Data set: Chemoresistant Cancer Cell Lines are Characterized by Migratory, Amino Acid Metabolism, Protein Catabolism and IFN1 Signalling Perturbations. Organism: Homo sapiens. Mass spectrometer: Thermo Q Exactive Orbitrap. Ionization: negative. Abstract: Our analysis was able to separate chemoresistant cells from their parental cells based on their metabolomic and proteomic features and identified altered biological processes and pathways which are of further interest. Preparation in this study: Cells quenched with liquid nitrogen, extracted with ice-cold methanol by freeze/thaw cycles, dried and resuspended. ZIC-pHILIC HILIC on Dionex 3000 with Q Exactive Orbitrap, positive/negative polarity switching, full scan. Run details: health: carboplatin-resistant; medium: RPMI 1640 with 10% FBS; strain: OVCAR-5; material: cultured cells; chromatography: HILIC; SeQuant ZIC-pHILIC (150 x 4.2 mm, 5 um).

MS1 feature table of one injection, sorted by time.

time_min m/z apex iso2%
10.90 103.015 1.2e6 -
10.90 355.020 3.8e5 -
10.90 203.067 2.3e5 -
10.91 205.867 3.8e5 -
10.91 141.894 3.1e5 -
10.91 334.657 2.5e5 -
10.91 189.837 2.4e5 -
10.93 214.798 2.2e6 -
10.93 236.759 2.1e6 -
10.93 144.030 1.7e6 -
10.93 212.800 1.3e6 -
10.93 216.795 1.1e6 -
10.93 139.897 4.2e5 -
10.93 205.816 3.5e5 -
10.93 330.662 3.3e5 -
10.93 294.730 3.0e5 -
10.93 192.033 2.9e5 -
10.93 301.732 2.8e5 -
10.93 205.806 2.7e5 -
10.93 159.066 2.5e5 -
10.94 245.942 2.4e6 -
10.94 98.934 1.0e6 -
10.94 116.035 9.2e5 -
10.94 228.908 6.5e5 -
10.94 225.978 3.5e5 -
10.94 332.659 3.4e5 -
10.94 218.793 3.2e5 -
10.94 339.984 2.4e5 -
10.97 583.345 6.6e5 -
10.97 241.928 2.9e5 -
10.97 243.926 2.6e5 -
11.00 165.077 2.0e6 -
11.00 126.019 6.6e5 -
11.02 357.019 3.0e5 -
11.05 561.562 3.8e5 -
11.06 183.139 3.5e5 -
11.08 359.016 6.6e5 -
11.08 598.383 6.2e5 -
11.08 147.030 2.6e5 -
11.09 474.628 2.3e6 -
11.09 586.206 2.7e5 -
11.11 145.069 6.8e5 -
11.11 490.596 4.8e5 -
11.11 205.865 4.7e5 -
11.11 145.028 4.6e5 -
11.11 600.380 3.4e5 -
11.11 319.076 2.3e5 -
11.12 247.939 1.2e6 -
11.12 119.035 6.9e5 -
11.12 361.014 3.1e5 -
11.12 136.040 2.9e5 -
11.14 472.630 2.5e6 -
11.14 401.663 2.2e6 -
11.14 403.661 2.1e6 -
11.14 587.201 1.3e6 35
11.14 476.626 1.2e6 -
11.14 405.659 1.1e6 -
11.14 585.203 1.0e6 -
11.14 470.631 9.3e5 -
11.14 399.665 8.9e5 -
11.14 389.691 8.7e5 -
11.14 227.976 5.9e5 -
11.14 478.623 5.8e5 -
11.14 492.594 5.3e5 -
11.14 144.975 4.7e5 -
11.14 565.558 4.0e5 -
11.14 494.592 3.5e5 -
11.14 488.598 2.4e5 -
11.15 154.057 7.3e5 -
11.15 563.560 4.8e5 -
11.15 407.656 3.6e5 -
11.15 229.974 2.8e5 -
11.15 382.701 2.4e5 -
11.15 249.937 2.3e5 -
11.21 175.061 4.1e5 -
11.21 250.036 2.7e5 -
11.21 307.867 2.3e5 -
11.24 293.770 7.2e5 -
11.24 168.050 3.9e5 -
11.26 176.002 1.3e6 -
11.28 376.118 2.6e5 -
11.29 288.936 5.7e5 -
11.31 189.040 2.6e6 -
11.31 286.939 8.1e5 -
11.31 145.938 3.0e5 -
11.31 137.954 2.7e5 -
11.31 223.810 2.3e5 -
11.34 225.064 3.7e5 -
11.34 313.733 2.9e5 -
11.35 212.800 2.2e6 -
11.35 597.386 8.1e5 -
11.35 243.952 5.0e5 -
11.35 303.730 5.0e5 -
11.38 321.696 4.6e5 -
11.38 196.832 3.2e5 -
11.38 215.109 3.0e5 -
11.40 246.944 9.8e5 -
11.40 187.097 3.9e5 -
11.40 145.098 2.8e5 -
11.40 394.660 2.3e5 -
